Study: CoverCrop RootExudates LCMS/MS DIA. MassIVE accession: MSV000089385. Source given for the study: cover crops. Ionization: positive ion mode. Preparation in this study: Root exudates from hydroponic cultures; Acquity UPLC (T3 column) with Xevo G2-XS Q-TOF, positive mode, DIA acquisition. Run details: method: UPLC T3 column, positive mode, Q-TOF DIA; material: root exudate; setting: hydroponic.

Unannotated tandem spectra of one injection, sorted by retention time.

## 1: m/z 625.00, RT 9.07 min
```text
91.055:0.039
128.062:0.055
143.085:0.042
149.133:0.048
157.101:0.053
201.047:0.050
207.066:0.050
271.204:0.053
279.094:0.052
296.296:0.122
343.225:1.000
344.228:0.212
361.136:0.061
367.153:0.130
392.316:0.051
437.216:0.049
439.231:0.174
440.234:0.037
563.375:0.039
605.388:0.129
606.391:0.041
607.402:0.058
```

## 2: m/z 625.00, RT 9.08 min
```text
91.055:0.072
115.055:0.078
128.063:0.156
129.069:0.073
141.071:0.106
142.077:0.078
143.086:0.129
157.101:0.171
185.132:0.085
201.047:0.072
213.128:0.099
343.225:1.000
344.228:0.206
361.136:0.071
367.153:0.174
392.317:0.071
439.231:0.240
464.226:0.124
523.253:0.095
605.388:0.226
606.392:0.077
607.402:0.141
```

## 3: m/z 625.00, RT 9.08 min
```text
91.055:0.173
115.055:0.241
128.062:0.462
129.069:0.224
141.071:0.331
142.077:0.232
143.086:0.399
157.102:0.538
185.132:0.263
213.128:0.305
241.123:0.144
327.157:0.176
343.225:1.000
344.229:0.206
367.153:0.291
439.231:0.382
464.226:0.532
465.230:0.131
523.252:0.263
605.388:0.490
606.391:0.143
607.402:0.314
```

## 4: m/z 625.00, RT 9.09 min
```text
91.055:0.277
115.055:0.395
127.055:0.231
128.062:0.799
129.069:0.359
141.071:0.551
142.077:0.413
143.086:0.635
157.101:0.834
185.133:0.389
213.128:0.466
241.123:0.222
327.157:0.301
343.225:0.553
367.153:0.302
439.231:0.468
464.226:1.000
465.230:0.235
523.252:0.421
605.388:0.660
606.391:0.203
607.401:0.363
```

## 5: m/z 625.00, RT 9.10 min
```text
91.055:0.252
115.055:0.390
127.054:0.225
128.062:0.772
129.069:0.392
141.071:0.525
142.078:0.382
143.086:0.596
157.102:0.742
165.070:0.207
185.132:0.302
213.128:0.366
327.157:0.341
343.226:0.202
367.153:0.181
439.232:0.499
464.226:1.000
465.230:0.229
523.253:0.412
605.388:0.620
606.391:0.193
607.401:0.239
```

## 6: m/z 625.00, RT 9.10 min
```text
91.055:0.281
115.055:0.479
127.055:0.292
128.062:1.000
129.070:0.507
141.070:0.637
142.077:0.459
143.086:0.708
157.102:0.865
165.070:0.267
171.117:0.247
185.132:0.267
199.113:0.268
213.128:0.351
324.327:0.248
327.157:0.481
439.232:0.721
464.226:1.000
465.230:0.240
523.252:0.569
605.388:0.794
606.392:0.243
```

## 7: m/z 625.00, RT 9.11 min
```text
91.055:0.249
115.055:0.448
127.055:0.298
128.062:1.000
129.070:0.507
141.070:0.608
142.078:0.429
143.086:0.665
157.102:0.735
165.071:0.305
171.117:0.314
199.113:0.347
213.128:0.221
227.108:0.286
309.280:0.220
324.327:0.214
327.157:0.544
439.232:0.778
464.226:0.659
523.252:0.667
605.388:0.801
606.392:0.250
```

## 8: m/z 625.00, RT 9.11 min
```text
91.055:0.242
115.055:0.436
127.055:0.303
128.062:1.000
129.070:0.553
141.070:0.547
142.078:0.396
143.086:0.637
157.102:0.684
165.070:0.299
171.117:0.366
199.112:0.432
227.108:0.378
309.280:0.277
327.158:0.662
376.216:0.237
438.193:0.363
439.231:0.874
464.226:0.394
523.253:0.806
605.388:0.919
606.391:0.280
```

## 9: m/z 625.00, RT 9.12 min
```text
115.055:0.379
127.055:0.273
128.063:0.940
129.070:0.544
141.070:0.485
142.077:0.360
143.086:0.599
157.101:0.605
165.070:0.276
171.117:0.346
199.112:0.427
227.107:0.367
309.280:0.260
327.158:0.662
358.296:0.268
376.216:0.348
438.191:0.495
439.230:0.891
523.252:0.834
524.256:0.219
605.388:1.000
606.391:0.304
```

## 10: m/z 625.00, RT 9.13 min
```text
91.055:0.226
115.055:0.298
127.055:0.232
128.062:0.718
129.069:0.400
141.070:0.354
142.078:0.244
143.086:0.448
157.102:0.429
165.070:0.234
171.117:0.266
199.112:0.366
207.066:0.300
227.108:0.290
327.158:0.570
358.296:0.335
376.216:0.415
438.191:0.572
439.230:0.957
523.253:0.684
605.388:1.000
606.391:0.305
```

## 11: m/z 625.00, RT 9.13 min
```text
115.055:0.223
128.062:0.599
129.069:0.326
143.085:0.309
157.101:0.230
199.113:0.231
201.047:0.229
207.066:0.361
276.102:0.406
327.157:0.385
358.295:0.316
376.215:0.395
413.123:0.240
413.194:0.222
415.210:0.402
438.191:0.533
439.230:1.000
440.234:0.218
508.252:0.534
523.252:0.473
605.388:0.956
606.392:0.298
```

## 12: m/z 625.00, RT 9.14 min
```text
128.062:0.396
129.070:0.229
143.086:0.210
149.024:0.198
201.047:0.155
207.066:0.389
276.103:0.526
279.094:0.153
327.158:0.223
358.296:0.182
376.216:0.273
413.124:0.256
413.194:0.271
415.210:0.460
438.191:0.363
439.231:0.900
440.235:0.201
508.252:1.000
509.256:0.269
523.252:0.329
605.388:0.686
606.391:0.209
```

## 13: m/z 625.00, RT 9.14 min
```text
128.062:0.226
129.069:0.125
143.086:0.107
149.024:0.146
201.047:0.101
207.066:0.272
276.103:0.374
279.094:0.099
376.215:0.134
413.123:0.192
413.194:0.187
415.209:0.310
438.191:0.159
439.231:0.581
440.235:0.126
508.252:1.000
509.256:0.258
523.252:0.250
524.246:0.101
605.388:0.367
606.390:0.115
619.182:0.117
```

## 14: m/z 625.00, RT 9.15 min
```text
128.062:0.158
129.069:0.087
149.024:0.136
201.047:0.088
207.066:0.230
276.103:0.289
279.094:0.079
376.216:0.076
413.124:0.172
413.194:0.136
415.210:0.222
431.205:0.080
438.193:0.095
439.232:0.509
440.235:0.117
508.252:1.000
509.256:0.252
523.252:0.270
524.252:0.080
525.266:0.074
605.388:0.257
619.181:0.103
```

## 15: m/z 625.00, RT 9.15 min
```text
128.062:0.127
129.070:0.082
149.024:0.165
201.048:0.098
207.066:0.307
229.048:0.084
276.103:0.232
279.094:0.091
401.194:0.110
413.124:0.225
413.194:0.116
415.210:0.181
431.204:0.116
439.231:0.605
440.235:0.136
508.253:1.000
509.256:0.252
523.252:0.354
524.250:0.119
525.265:0.117
605.388:0.256
619.182:0.130
```

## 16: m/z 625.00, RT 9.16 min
```text
128.062:0.172
149.024:0.251
201.047:0.168
207.066:0.458
276.103:0.192
279.094:0.153
327.158:0.166
342.317:0.152
401.194:0.220
413.123:0.331
415.209:0.164
431.205:0.163
439.231:0.924
440.235:0.212
508.252:1.000
509.257:0.274
522.464:0.222
523.253:0.537
524.251:0.162
525.266:0.239
605.389:0.336
619.183:0.203
```

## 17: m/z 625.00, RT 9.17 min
```text
128.062:0.197
129.070:0.142
149.024:0.272
165.070:0.204
201.047:0.183
207.066:0.518
210.088:0.221
279.094:0.162
327.157:0.293
342.317:0.212
401.194:0.256
413.124:0.347
439.231:1.000
440.235:0.219
445.314:0.150
508.253:0.601
509.256:0.149
522.463:0.313
523.252:0.450
525.267:0.327
605.387:0.328
619.181:0.193
```

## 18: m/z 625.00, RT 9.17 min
```text
128.062:0.254
129.070:0.183
149.024:0.261
165.070:0.279
201.047:0.238
207.066:0.488
210.088:0.282
279.093:0.193
283.264:0.215
327.158:0.537
342.318:0.204
343.225:0.190
401.194:0.230
413.124:0.298
439.231:1.000
440.235:0.207
508.253:0.277
522.463:0.258
523.253:0.295
525.268:0.424
552.279:0.222
605.388:0.279
```

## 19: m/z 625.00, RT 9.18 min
```text
128.062:0.336
129.070:0.235
149.024:0.240
165.070:0.331
201.048:0.263
207.066:0.428
210.088:0.389
276.103:0.215
279.094:0.243
283.264:0.401
327.157:0.781
342.319:0.208
343.226:0.217
413.124:0.245
415.210:0.240
439.232:1.000
440.236:0.225
523.253:0.241
525.268:0.548
552.279:0.698
553.283:0.222
605.388:0.221
```

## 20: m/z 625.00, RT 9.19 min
```text
128.063:0.226
129.070:0.185
149.024:0.138
165.070:0.188
201.047:0.188
207.066:0.245
210.087:0.265
276.103:0.308
279.095:0.186
283.264:0.296
327.158:0.577
343.225:0.143
413.194:0.125
415.210:0.180
439.233:0.587
440.236:0.126
450.247:0.155
523.253:0.166
525.268:0.424
552.279:1.000
553.282:0.285
568.255:0.124
```

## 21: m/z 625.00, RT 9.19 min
```text
128.063:0.122
129.069:0.089
165.071:0.096
201.047:0.130
207.065:0.134
210.087:0.192
276.103:0.344
278.177:0.090
279.094:0.130
283.264:0.172
309.279:0.126
327.158:0.308
343.224:0.100
413.194:0.096
415.210:0.114
439.232:0.377
450.247:0.138
523.253:0.160
525.268:0.300
552.278:1.000
553.282:0.262
568.252:0.100
```

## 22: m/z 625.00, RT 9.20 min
```text
201.047:0.137
207.066:0.120
210.087:0.175
276.102:0.381
279.094:0.121
283.264:0.121
300.269:0.089
309.279:0.170
313.275:0.166
327.158:0.178
343.224:0.095
357.147:0.090
428.373:0.086
439.232:0.381
450.247:0.112
523.252:0.213
525.268:0.300
529.242:0.095
552.278:1.000
553.282:0.276
568.252:0.101
611.306:0.106
```

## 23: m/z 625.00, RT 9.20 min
```text
201.047:0.195
207.066:0.165
210.087:0.208
276.103:0.402
279.094:0.170
300.270:0.122
309.279:0.314
313.274:0.315
314.282:0.143
351.131:0.143
357.148:0.192
365.137:0.190
439.232:0.625
440.236:0.137
489.340:0.129
523.253:0.337
525.268:0.361
529.243:0.132
552.278:1.000
553.281:0.258
605.331:0.128
611.305:0.203
```

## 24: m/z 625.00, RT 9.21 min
```text
201.047:0.316
207.066:0.243
210.087:0.229
265.108:0.186
276.103:0.398
279.094:0.287
309.279:0.429
313.274:0.520
314.282:0.204
351.130:0.332
357.148:0.475
365.137:0.325
401.195:0.172
439.231:1.000
440.235:0.217
489.339:0.179
523.253:0.493
525.268:0.372
552.279:0.768
553.284:0.198
596.306:0.268
611.304:0.298
```

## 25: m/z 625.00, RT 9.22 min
```text
201.047:0.393
207.066:0.293
210.087:0.209
265.108:0.206
276.104:0.208
279.095:0.428
309.280:0.457
313.275:0.473
314.282:0.238
351.131:0.533
357.148:0.796
365.137:0.302
392.158:0.250
439.231:1.000
440.235:0.196
523.252:0.484
525.268:0.377
552.279:0.311
596.305:0.633
597.307:0.214
611.305:0.315
612.295:0.184
```

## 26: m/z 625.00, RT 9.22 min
```text
149.024:0.170
177.103:0.166
201.048:0.385
207.066:0.266
210.087:0.182
265.108:0.167
279.095:0.386
309.280:0.322
313.274:0.254
314.284:0.167
351.131:0.576
357.148:0.855
365.138:0.219
392.158:0.275
439.231:0.708
440.235:0.164
523.252:0.454
525.268:0.324
596.306:1.000
597.308:0.306
611.305:0.267
612.292:0.213
```

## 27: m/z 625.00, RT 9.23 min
```text
149.024:0.147
201.047:0.358
207.066:0.223
210.087:0.147
265.108:0.150
278.177:0.137
279.094:0.357
309.279:0.192
343.225:0.139
351.131:0.543
357.148:0.822
376.181:0.149
392.157:0.256
410.131:0.146
413.196:0.233
439.232:0.434
523.252:0.498
525.267:0.267
596.305:1.000
597.308:0.327
611.305:0.232
612.287:0.184
```

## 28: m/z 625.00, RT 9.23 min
```text
149.024:0.185
201.047:0.380
207.066:0.243
210.087:0.161
265.109:0.188
279.095:0.365
343.224:0.186
351.131:0.670
357.148:0.999
358.152:0.178
376.180:0.171
392.158:0.320
410.129:0.164
413.194:0.424
439.230:0.351
523.252:0.802
524.257:0.215
525.267:0.349
596.305:1.000
597.307:0.317
611.305:0.278
612.284:0.188
```

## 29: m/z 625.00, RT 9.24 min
```text
149.024:0.149
201.047:0.321
207.066:0.219
265.107:0.147
279.094:0.299
319.226:0.177
343.225:0.327
351.131:0.596
357.148:0.916
358.151:0.150
376.181:0.155
392.157:0.272
410.131:0.158
413.194:0.518
415.210:0.302
439.231:0.247
494.273:0.161
523.252:1.000
524.256:0.266
525.266:0.251
596.306:0.395
611.305:0.266
```

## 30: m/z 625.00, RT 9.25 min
```text
149.024:0.148
201.047:0.348
207.066:0.226
251.144:0.188
279.094:0.320
296.238:0.148
297.280:0.200
343.225:0.420
351.131:0.573
357.148:0.894
358.151:0.145
392.158:0.243
410.131:0.151
413.194:0.459
415.210:0.629
416.214:0.166
439.231:0.317
523.252:1.000
524.256:0.249
525.266:0.223
596.306:0.175
611.305:0.228
```

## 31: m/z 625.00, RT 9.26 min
```text
149.024:0.155
165.070:0.155
195.117:0.168
201.047:0.311
207.066:0.221
251.145:0.287
279.094:0.284
282.222:0.155
296.239:0.211
297.280:0.303
343.225:0.400
351.131:0.509
357.148:0.787
392.157:0.220
413.194:0.356
415.210:1.000
416.213:0.236
439.232:0.386
523.252:0.819
524.256:0.198
525.267:0.202
611.304:0.161
```

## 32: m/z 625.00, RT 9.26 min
```text
158.154:0.229
184.074:0.138
195.116:0.157
201.047:0.255
207.066:0.189
251.145:0.281
279.094:0.228
282.222:0.147
296.239:0.203
297.280:0.224
343.225:0.230
351.131:0.395
357.148:0.558
392.157:0.167
413.194:0.234
415.210:1.000
416.214:0.218
439.232:0.314
523.252:0.578
524.256:0.139
525.268:0.170
611.305:0.154
```

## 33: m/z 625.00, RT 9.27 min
```text
158.155:0.515
184.074:0.178
195.117:0.137
201.047:0.225
207.066:0.165
240.233:0.137
251.145:0.240
279.095:0.215
282.223:0.131
296.238:0.195
351.131:0.315
355.153:0.168
357.148:0.435
397.220:0.137
413.194:0.178
415.210:1.000
416.213:0.228
439.232:0.206
496.340:0.130
523.253:0.467
525.267:0.134
611.304:0.140
```

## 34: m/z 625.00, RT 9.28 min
```text
158.155:0.865
184.074:0.200
195.117:0.129
201.047:0.241
207.066:0.178
240.233:0.237
251.145:0.240
279.094:0.228
296.239:0.217
351.131:0.328
355.153:0.200
357.148:0.433
397.221:0.153
413.195:0.149
415.210:1.000
416.214:0.223
439.233:0.152
496.340:0.161
523.252:0.535
524.256:0.146
525.267:0.143
611.305:0.150
```

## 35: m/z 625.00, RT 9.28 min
```text
149.024:0.113
158.155:1.000
184.074:0.167
201.047:0.210
207.066:0.180
240.233:0.277
251.145:0.170
279.094:0.201
296.239:0.172
351.131:0.302
355.154:0.205
357.148:0.398
397.220:0.124
413.194:0.112
415.210:0.787
416.214:0.188
496.340:0.114
523.252:0.586
524.256:0.148
525.267:0.127
541.241:0.187
611.305:0.147
```

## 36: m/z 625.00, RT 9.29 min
```text
149.024:0.141
158.154:1.000
184.074:0.125
201.047:0.235
207.066:0.234
240.233:0.302
251.144:0.159
265.108:0.110
279.094:0.224
296.239:0.157
313.236:0.158
351.131:0.366
355.153:0.234
357.148:0.468
413.195:0.113
415.210:0.653
416.213:0.152
523.252:0.788
524.256:0.199
525.266:0.122
541.243:0.294
611.305:0.155
```

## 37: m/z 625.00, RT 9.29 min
```text
149.024:0.178
158.154:0.862
201.047:0.307
207.066:0.274
240.233:0.244
251.144:0.178
265.108:0.148
279.094:0.273
283.264:0.191
296.239:0.155
313.236:0.309
351.131:0.499
355.153:0.264
357.148:0.636
392.157:0.160
415.210:0.679
416.270:0.281
523.252:1.000
524.257:0.267
525.264:0.139
541.242:0.368
611.304:0.182
```

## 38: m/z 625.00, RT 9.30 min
```text
149.024:0.151
158.154:0.416
201.047:0.332
207.066:0.231
251.145:0.152
279.094:0.301
283.265:0.160
313.236:0.352
351.131:0.500
355.154:0.211
357.148:0.634
358.366:0.357
392.158:0.150
401.287:0.148
415.210:0.533
416.270:0.591
417.273:0.172
523.253:1.000
524.255:0.250
525.267:0.143
541.243:0.249
611.304:0.178
```

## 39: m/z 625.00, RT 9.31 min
```text
149.024:0.145
158.154:0.156
201.047:0.298
207.066:0.211
265.108:0.141
279.095:0.282
313.236:0.329
324.327:0.198
351.131:0.554
357.148:0.750
358.367:0.606
392.157:0.158
401.287:0.167
415.210:0.522
416.270:0.788
417.273:0.236
523.252:1.000
524.257:0.267
525.266:0.162
541.243:0.158
609.291:0.168
611.305:0.198
```

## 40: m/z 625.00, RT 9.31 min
```text
201.047:0.297
207.066:0.197
235.170:0.150
279.094:0.280
313.236:0.266
324.327:0.306
351.131:0.523
357.148:0.743
358.151:0.134
358.368:0.651
359.371:0.139
392.158:0.142
401.287:0.146
415.210:0.478
416.270:0.744
417.273:0.219
423.253:0.142
523.252:1.000
524.255:0.250
525.266:0.149
609.290:0.168
611.305:0.222
```

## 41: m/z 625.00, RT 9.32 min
```text
201.047:0.328
207.066:0.220
235.170:0.412
262.145:0.316
265.108:0.143
279.094:0.309
313.236:0.277
324.327:0.354
351.131:0.616
357.148:0.813
358.368:0.471
392.158:0.145
401.288:0.151
415.210:0.477
416.269:0.509
417.273:0.152
423.253:0.195
523.252:1.000
524.255:0.245
525.266:0.159
609.288:0.187
611.305:0.289
```

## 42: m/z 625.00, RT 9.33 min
```text
179.107:0.308
201.047:0.341
207.066:0.247
235.170:1.000
246.114:0.186
262.145:0.753
265.109:0.173
277.180:0.264
279.094:0.326
313.236:0.435
324.327:0.356
351.131:0.692
357.148:0.958
358.368:0.315
415.209:0.445
416.271:0.272
423.252:0.218
445.313:0.185
523.252:0.913
524.256:0.226
609.289:0.234
611.305:0.354
```

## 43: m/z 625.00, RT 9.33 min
```text
179.107:0.288
201.047:0.245
207.066:0.162
235.170:1.000
236.173:0.160
246.113:0.169
247.121:0.155
262.145:0.729
263.148:0.135
277.181:0.260
279.094:0.211
313.236:0.445
324.327:0.245
328.320:0.127
351.132:0.473
357.148:0.614
358.152:0.118
415.210:0.206
445.315:0.138
523.253:0.415
609.290:0.139
611.305:0.266
```

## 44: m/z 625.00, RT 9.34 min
```text
179.107:0.301
201.047:0.190
207.067:0.141
235.170:1.000
236.173:0.161
246.113:0.182
247.120:0.163
262.145:0.763
263.149:0.137
277.181:0.270
279.094:0.178
313.236:0.513
324.327:0.354
328.318:0.135
351.131:0.395
357.148:0.568
415.212:0.116
445.314:0.148
523.252:0.262
526.427:0.114
609.290:0.135
611.304:0.273
```

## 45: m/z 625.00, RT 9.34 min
```text
179.107:0.293
201.047:0.243
235.170:1.000
236.173:0.154
246.113:0.156
262.145:0.775
277.181:0.283
279.094:0.217
313.236:0.529
324.327:0.657
325.330:0.156
326.379:0.327
328.319:0.154
351.131:0.433
357.148:0.625
357.261:0.147
365.137:0.169
445.313:0.207
523.253:0.282
526.426:0.189
609.289:0.152
611.304:0.415
```

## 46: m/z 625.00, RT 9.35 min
```text
179.107:0.176
201.047:0.199
207.066:0.132
235.170:0.580
262.145:0.460
277.181:0.164
279.094:0.211
313.235:0.341
324.327:1.000
325.330:0.202
326.379:0.704
327.381:0.157
351.131:0.391
357.148:0.591
357.261:0.334
365.136:0.232
445.314:0.199
523.252:0.343
526.427:0.186
609.289:0.139
611.305:0.438
612.308:0.141
```

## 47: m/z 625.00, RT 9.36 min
```text
201.047:0.131
207.066:0.082
235.170:0.165
262.145:0.132
270.316:0.128
279.094:0.119
313.235:0.116
324.327:1.000
325.330:0.227
326.379:0.537
327.382:0.121
351.131:0.186
357.148:0.327
357.262:0.376
365.137:0.182
369.385:0.307
370.388:0.069
445.314:0.105
523.252:0.257
526.426:0.083
611.305:0.284
612.308:0.089
```

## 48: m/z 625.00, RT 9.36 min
```text
201.047:0.060
207.066:0.044
270.316:0.193
279.094:0.059
296.239:0.040
324.327:1.000
325.330:0.209
326.379:0.252
327.382:0.058
351.132:0.095
357.148:0.201
357.262:0.302
358.266:0.059
365.137:0.129
369.385:0.374
370.388:0.088
415.210:0.062
445.312:0.055
523.252:0.161
524.256:0.043
611.305:0.177
612.308:0.056
```

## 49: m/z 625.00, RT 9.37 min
```text
91.055:0.036
201.047:0.054
207.066:0.035
270.316:0.228
271.320:0.045
279.095:0.055
296.241:0.051
317.207:0.037
324.327:1.000
325.330:0.225
326.379:0.115
351.132:0.066
357.148:0.146
357.262:0.281
358.265:0.052
365.137:0.147
369.385:0.416
370.388:0.100
415.210:0.085
523.252:0.110
611.305:0.137
612.309:0.040
```

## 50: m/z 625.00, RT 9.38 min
```text
91.054:0.038
201.048:0.050
207.067:0.041
270.317:0.250
271.320:0.046
279.094:0.052
296.247:0.076
324.327:1.000
325.330:0.224
326.380:0.046
351.133:0.062
357.148:0.129
357.262:0.243
358.266:0.046
365.137:0.245
366.140:0.049
369.385:0.427
370.388:0.102
415.211:0.150
523.252:0.076
611.306:0.140
612.308:0.043
```

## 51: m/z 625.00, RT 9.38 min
```text
201.047:0.062
207.066:0.048
251.144:0.055
270.316:0.237
279.094:0.060
296.252:0.153
314.284:0.046
324.327:1.000
325.330:0.218
351.132:0.071
357.148:0.125
357.262:0.248
365.136:0.463
366.140:0.100
369.384:0.433
370.388:0.105
397.220:0.054
415.210:0.276
416.213:0.069
523.251:0.070
611.305:0.210
612.308:0.061
```

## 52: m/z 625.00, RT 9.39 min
```text
201.048:0.090
207.066:0.077
251.145:0.103
270.316:0.222
279.094:0.090
296.256:0.361
297.261:0.073
324.327:1.000
325.330:0.216
351.131:0.082
357.148:0.106
357.262:0.344
365.137:0.769
366.140:0.161
369.385:0.414
370.388:0.104
397.220:0.074
415.210:0.482
416.213:0.124
438.190:0.087
611.305:0.325
612.309:0.102
```

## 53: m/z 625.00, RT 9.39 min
```text
201.048:0.122
207.066:0.103
251.144:0.128
270.316:0.163
279.094:0.120
296.257:0.661
297.262:0.129
314.280:0.108
324.327:0.782
325.330:0.166
357.262:0.625
358.266:0.121
365.137:1.000
366.141:0.207
369.385:0.336
394.204:0.110
415.210:0.576
416.213:0.152
438.191:0.150
451.232:0.144
611.305:0.438
612.309:0.140
```

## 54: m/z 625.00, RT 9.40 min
```text
201.047:0.123
207.066:0.100
251.144:0.101
279.094:0.130
296.258:0.850
297.262:0.152
314.278:0.129
324.327:0.512
325.329:0.114
357.262:0.891
358.264:0.166
365.137:1.000
366.140:0.206
369.384:0.211
394.205:0.141
401.288:0.150
415.210:0.469
416.212:0.135
438.191:0.171
451.231:0.256
611.305:0.441
612.309:0.137
```

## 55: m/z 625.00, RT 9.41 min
```text
201.047:0.126
207.067:0.092
279.094:0.107
296.259:0.830
297.262:0.164
314.278:0.117
319.190:0.117
324.327:0.329
357.262:1.000
358.266:0.175
365.137:0.900
366.141:0.184
369.385:0.137
394.201:0.092
401.288:0.341
415.210:0.339
416.212:0.113
438.190:0.172
451.231:0.397
452.235:0.089
611.305:0.375
612.308:0.117
```

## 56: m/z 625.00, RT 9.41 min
```text
201.047:0.134
207.067:0.103
279.094:0.124
296.258:0.846
297.262:0.154
314.277:0.121
319.189:0.120
324.327:0.254
357.262:1.000
358.265:0.182
365.137:0.827
366.140:0.167
394.202:0.111
401.288:0.768
402.292:0.156
415.210:0.323
416.212:0.107
438.191:0.183
451.231:0.599
452.235:0.144
611.304:0.390
612.308:0.118
```

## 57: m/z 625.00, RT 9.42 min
```text
201.047:0.128
207.066:0.092
279.094:0.129
296.259:0.640
297.262:0.122
314.279:0.099
324.327:0.173
357.262:0.628
358.266:0.119
365.137:0.539
366.140:0.100
394.203:0.098
401.288:1.000
402.291:0.208
415.210:0.292
416.212:0.088
438.191:0.137
451.231:0.654
452.235:0.156
545.367:0.098
611.305:0.389
612.308:0.112
```

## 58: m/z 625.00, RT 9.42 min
```text
201.048:0.096
207.066:0.074
231.139:0.061
279.094:0.105
296.259:0.423
297.262:0.083
314.280:0.080
324.327:0.106
357.262:0.291
365.136:0.273
366.141:0.056
394.204:0.080
401.289:1.000
402.292:0.204
415.210:0.199
416.212:0.059
438.191:0.096
451.232:0.603
452.236:0.139
545.366:0.087
611.306:0.365
612.309:0.106
```

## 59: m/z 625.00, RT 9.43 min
```text
201.048:0.117
207.067:0.082
231.139:0.059
279.094:0.100
296.258:0.319
297.261:0.057
314.282:0.075
324.326:0.089
357.148:0.061
357.262:0.165
365.137:0.241
394.202:0.059
401.288:1.000
402.291:0.209
415.211:0.143
438.191:0.080
451.231:0.583
452.235:0.132
523.253:0.058
545.366:0.109
611.305:0.385
612.308:0.118
```

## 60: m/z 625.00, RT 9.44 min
```text
149.024:0.057
201.047:0.133
207.066:0.085
279.094:0.124
296.258:0.253
314.282:0.074
324.327:0.072
351.131:0.121
357.148:0.142
357.262:0.093
365.137:0.371
366.141:0.077
401.288:1.000
402.292:0.204
415.210:0.088
438.190:0.058
451.231:0.487
452.235:0.109
523.254:0.060
545.367:0.139
611.305:0.385
612.308:0.108
```

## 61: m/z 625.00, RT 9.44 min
```text
149.024:0.052
201.047:0.108
207.066:0.083
265.108:0.054
279.094:0.107
296.257:0.139
314.283:0.068
324.326:0.055
351.131:0.183
357.148:0.230
357.260:0.054
365.137:0.518
366.140:0.108
401.288:1.000
402.292:0.216
445.314:0.108
451.231:0.285
452.235:0.067
453.246:0.056
545.367:0.137
611.304:0.271
612.309:0.087
```

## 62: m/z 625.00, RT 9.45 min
```text
105.034:0.053
133.086:0.049
149.024:0.044
201.047:0.105
207.066:0.062
279.094:0.096
296.251:0.092
314.285:0.052
351.131:0.186
357.148:0.228
358.152:0.041
365.137:0.604
366.141:0.122
401.288:1.000
402.292:0.205
445.314:0.222
446.317:0.049
451.231:0.164
453.246:0.041
545.367:0.121
611.305:0.170
612.310:0.050
```

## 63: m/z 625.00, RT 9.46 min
```text
105.034:0.057
133.087:0.048
201.047:0.097
207.066:0.063
264.234:0.042
265.109:0.044
279.094:0.090
314.285:0.047
351.131:0.181
357.147:0.213
365.137:0.680
366.140:0.146
401.288:1.000
402.292:0.213
419.242:0.061
423.252:0.042
445.314:0.422
446.317:0.102
451.232:0.124
545.366:0.111
611.304:0.134
612.309:0.044
```
